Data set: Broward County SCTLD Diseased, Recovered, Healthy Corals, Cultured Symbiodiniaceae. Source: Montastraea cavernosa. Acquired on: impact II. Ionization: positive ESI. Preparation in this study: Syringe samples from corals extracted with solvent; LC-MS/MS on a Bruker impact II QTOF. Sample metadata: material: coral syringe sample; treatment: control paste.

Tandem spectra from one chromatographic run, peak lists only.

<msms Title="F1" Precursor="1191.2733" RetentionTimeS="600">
<m_z>70.0639 86.0958 183.1499 272.1707 1187.2714</m_z>
<I>41.2 48.9 27.5 20.6 100.0</I>
</msms>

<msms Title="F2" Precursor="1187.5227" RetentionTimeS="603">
<m_z>70.0643 86.0958 183.1496</m_z>
<I>100.0 98.1 49.6</I>
</msms>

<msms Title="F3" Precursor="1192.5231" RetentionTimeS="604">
<m_z>70.0639 86.0958 183.1495 209.0924 272.1718 340.1860 441.2498 1187.0251</m_z>
<I>44.9 76.1 45.7 16.9 41.6 21.1 14.9 100.0</I>
</msms>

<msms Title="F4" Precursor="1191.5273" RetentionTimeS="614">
<m_z>70.0641 86.0955 183.1504 1187.7712</m_z>
<I>9.1 12.8 5.2 100.0</I>
</msms>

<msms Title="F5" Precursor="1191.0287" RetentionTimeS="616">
<m_z>70.0644 86.0957 104.0526 183.1487 272.1708 340.1862 1183.0225 1187.5226</m_z>
<I>7.3 10.1 7.7 5.6 5.6 5.3 4.8 100.0</I>
</msms>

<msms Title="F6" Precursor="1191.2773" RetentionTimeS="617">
<m_z>70.0642 86.0959 183.1495 340.1849 1187.5225</m_z>
<I>8.7 10.3 6.7 3.8 100.0</I>
</msms>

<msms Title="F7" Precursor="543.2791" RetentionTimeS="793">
<m_z>105.0698 147.0146 165.0251 543.2781</m_z>
<I>3.4 100.0 38.7 38.7</I>
</msms>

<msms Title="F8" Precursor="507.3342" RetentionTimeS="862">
<m_z>86.0958 104.1065 124.9994 184.0731</m_z>
<I>9.7 100.0 10.6 36.0</I>
</msms>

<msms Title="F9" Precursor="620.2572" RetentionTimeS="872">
<m_z>86.0956 124.9996 181.0256 240.0994 393.9708 477.9926 540.0059 620.2554</m_z>
<I>45.2 45.6 49.6 78.2 24.4 31.4 54.9 100.0</I>
</msms>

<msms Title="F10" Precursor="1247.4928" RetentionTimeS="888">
<m_z>125.1197 155.0103 216.0632 278.2848 293.3077 438.2238 592.2254 624.2532 1247.4937</m_z>
<I>6.3 3.3 14.0 11.9 22.9 4.7 100.0 9.7 42.5</I>
</msms>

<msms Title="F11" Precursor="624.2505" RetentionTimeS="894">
<m_z>82.0644 100.0755 125.1187 138.1275 216.0633 250.2536 266.2843 278.2853 280.3005 293.3079 331.9541 393.9715 420.2118 455.9893 540.0056 592.2249 622.0288</m_z>
<I>4.0 3.4 5.4 12.0 6.0 9.7 10.3 16.5 5.7 5.0 5.6 6.8 9.6 5.3 11.9 67.6 100.0</I>
</msms>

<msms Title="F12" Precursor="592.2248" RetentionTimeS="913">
<m_z>82.0637 98.9838 124.1115 138.1281 155.0100 250.2537 278.2844 592.2256</m_z>
<I>4.2 12.0 4.3 7.5 19.0 5.0 8.1 100.0</I>
</msms>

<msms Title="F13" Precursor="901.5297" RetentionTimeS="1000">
<m_z>97.1009 262.2528 280.2639 322.9934 366.0352 500.4818 518.4929 901.5293</m_z>
<I>5.5 83.4 19.5 12.9 11.6 45.2 65.2 100.0</I>
</msms>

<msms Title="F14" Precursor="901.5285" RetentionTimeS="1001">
<m_z>81.0691 95.0856 119.0843 245.2268 262.2530 280.2648 322.9931 366.0347 500.4821 518.4929 901.5289</m_z>
<I>3.1 4.3 2.7 5.7 77.8 22.0 16.0 11.3 53.4 65.1 100.0</I>
</msms>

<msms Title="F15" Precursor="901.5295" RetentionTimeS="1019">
<m_z>81.0691 95.0851 109.1003 119.0850 245.2285 262.2530 280.2642 322.9927 366.0344 500.4829 518.4933 901.5281</m_z>
<I>3.9 5.2 3.4 3.1 5.1 87.1 23.3 17.3 13.8 57.7 60.8 100.0</I>
</msms>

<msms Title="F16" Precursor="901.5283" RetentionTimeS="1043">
<m_z>81.0701 262.2530 280.2633 322.9929 366.0355 500.4833 518.4932 901.5308</m_z>
<I>3.5 79.9 24.4 14.5 13.2 47.3 59.3 100.0</I>
</msms>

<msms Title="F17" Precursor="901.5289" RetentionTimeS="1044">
<m_z>95.0845 262.2534 280.2636 366.0354 500.4818 518.4926 901.5287</m_z>
<I>5.2 81.5 20.5 13.6 55.9 73.6 100.0</I>
</msms>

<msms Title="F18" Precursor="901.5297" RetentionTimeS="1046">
<m_z>95.0854 262.2527 280.2634 366.0352 500.4831 518.4930 901.5302</m_z>
<I>5.5 76.3 24.5 18.2 53.9 64.2 100.0</I>
</msms>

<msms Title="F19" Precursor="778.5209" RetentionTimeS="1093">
<m_z>81.0691 95.0845 119.0839 133.1020 245.2259 262.2532 500.4833 518.4927 760.5116</m_z>
<I>5.5 8.5 5.7 3.4 4.7 97.9 38.5 100.0 37.7</I>
</msms>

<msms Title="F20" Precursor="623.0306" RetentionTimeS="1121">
<m_z>125.9912 186.9631 227.9257 229.9216 247.9346 248.9803 267.9420 269.9368 274.9326 287.9473 289.9437 291.9391 309.9525 331.9537 333.9492 349.9650 351.9607 353.9561 373.9653 393.9718 395.9660 413.9770 415.9731 455.9887 475.9942 477.9901 540.0071 558.0179</m_z>
<I>12.1 7.0 5.1 5.2 5.1 7.0 7.7 15.2 8.4 8.7 20.6 13.7 8.7 33.3 10.5 8.5 23.2 13.7 9.5 54.9 9.4 31.5 28.2 38.5 39.9 60.5 100.0 39.0</I>
</msms>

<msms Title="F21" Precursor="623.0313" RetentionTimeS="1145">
<m_z>147.1161 223.0518 241.0614 271.2050 279.1139 289.9429 297.1259 311.9470 331.9541 335.1764 351.9604 393.9712 413.9769 455.9875 477.9895 540.0056 558.0178 623.0313</m_z>
<I>9.0 67.0 9.1 11.5 32.8 19.6 7.2 9.9 23.3 12.0 17.1 38.6 22.3 25.3 37.0 75.7 29.9 100.0</I>
</msms>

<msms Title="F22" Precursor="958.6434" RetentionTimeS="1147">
<m_z>215.1428 223.0519 271.2061 279.1145 335.1776 453.1230 509.1858 565.2484 621.3090 958.6442</m_z>
<I>7.3 10.1 13.7 19.1 17.0 7.7 34.7 9.3 100.0 7.7</I>
</msms>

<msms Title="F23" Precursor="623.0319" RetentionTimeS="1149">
<m_z>125.9912 223.0517 248.9804 269.9373 279.1137 289.9439 291.9390 331.9547 351.9612 353.9557 393.9714 413.9770 455.9874 540.0070 558.0168 623.0318</m_z>
<I>9.0 19.9 4.1 9.7 10.3 12.0 11.4 23.9 16.7 9.4 41.4 25.0 24.5 67.8 25.4 100.0</I>
</msms>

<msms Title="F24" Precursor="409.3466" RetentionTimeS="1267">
<m_z>69.0687 93.0692 97.0643 109.0645 157.1003 173.0974 197.1323 214.1351 241.1600 409.3463</m_z>
<I>3.3 3.3 11.4 10.2 4.9 6.2 8.4 8.1 6.0 100.0</I>
</msms>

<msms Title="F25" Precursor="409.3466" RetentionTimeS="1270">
<m_z>83.0850 97.0638 157.1012 183.1163 197.1332 211.1475 214.1356 227.1428 241.1585 268.1830 409.3463</m_z>
<I>5.2 10.9 6.2 10.0 9.3 8.6 12.2 8.1 7.9 10.5 100.0</I>
</msms>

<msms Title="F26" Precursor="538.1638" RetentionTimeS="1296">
<m_z>73.0459 79.0533 82.0644 94.0648 95.0849 105.0695 119.0851 133.1009 147.0654 149.0448 221.0839 225.0442 250.2532 262.2530 281.0512 282.0520 299.0624 326.9668 341.0174 344.9779 415.0374 500.4830 503.1072 518.4923 519.4949 536.1649</m_z>
<I>13.5 2.5 3.1 11.6 3.3 2.8 3.7 2.7 18.4 13.7 5.4 3.7 7.5 100.0 36.6 12.9 24.2 4.8 2.6 3.0 3.6 4.5 9.2 43.6 20.6 4.3</I>
</msms>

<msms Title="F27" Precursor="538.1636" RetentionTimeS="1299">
<m_z>73.0459 81.0689 91.0542 94.0645 95.0847 105.0697 121.1009 147.0655 149.0446 167.0552 221.0839 225.0434 250.2534 262.2532 281.0516 282.0517 299.0618 326.9656 344.9762 415.0396 500.4829 503.1089 518.4929 519.4959</m_z>
<I>14.4 4.9 3.6 15.3 4.8 3.2 4.1 23.2 18.8 3.9 5.2 4.2 8.5 100.0 38.9 13.4 34.5 5.9 4.4 5.0 6.0 8.1 40.4 20.5</I>
</msms>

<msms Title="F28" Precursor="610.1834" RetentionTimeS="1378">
<m_z>73.0459 147.0652 149.0445 167.0556 221.0843 225.0441 239.0949 266.9992 281.0516 285.0101 299.0623 326.9669 344.9782 355.0703 371.1015 400.9854 415.0368 418.9973 577.1258 610.1838</m_z>
<I>82.0 42.3 30.4 5.0 65.7 4.8 24.8 50.5 45.5 34.8 27.8 6.8 4.6 100.0 4.8 15.1 3.7 5.5 4.7 67.2</I>
</msms>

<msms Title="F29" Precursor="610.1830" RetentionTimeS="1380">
<m_z>73.0459 147.0653 149.0446 207.0322 221.0842 239.0950 266.9989 281.0511 285.0098 299.0619 326.9664 341.0186 344.9762 355.0698 371.1010 400.9851 415.0363 418.9950 577.1258 610.1835</m_z>
<I>51.8 30.5 20.6 4.3 47.5 19.7 41.0 36.1 27.1 21.2 6.0 2.0 3.8 100.0 4.8 13.9 4.4 4.9 5.4 72.8</I>
</msms>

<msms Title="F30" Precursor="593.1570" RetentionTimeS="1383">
<m_z>73.0460 149.0449 221.0840 266.9990 281.0508 285.0095 355.0700 415.0350</m_z>
<I>59.3 17.3 30.0 21.8 25.2 26.2 100.0 4.7</I>
</msms>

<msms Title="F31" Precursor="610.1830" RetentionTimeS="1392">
<m_z>73.0459 147.0652 149.0445 207.0323 221.0844 225.0430 239.0950 266.9994 281.0513 285.0102 299.0617 326.9668 344.9778 355.0700 371.1010 400.9851 415.0357 418.9971 577.1253 610.1830</m_z>
<I>83.4 45.3 30.3 6.2 63.4 4.7 26.0 56.3 46.5 34.3 28.3 7.5 4.4 100.0 4.2 17.2 4.1 6.9 4.4 66.8</I>
</msms>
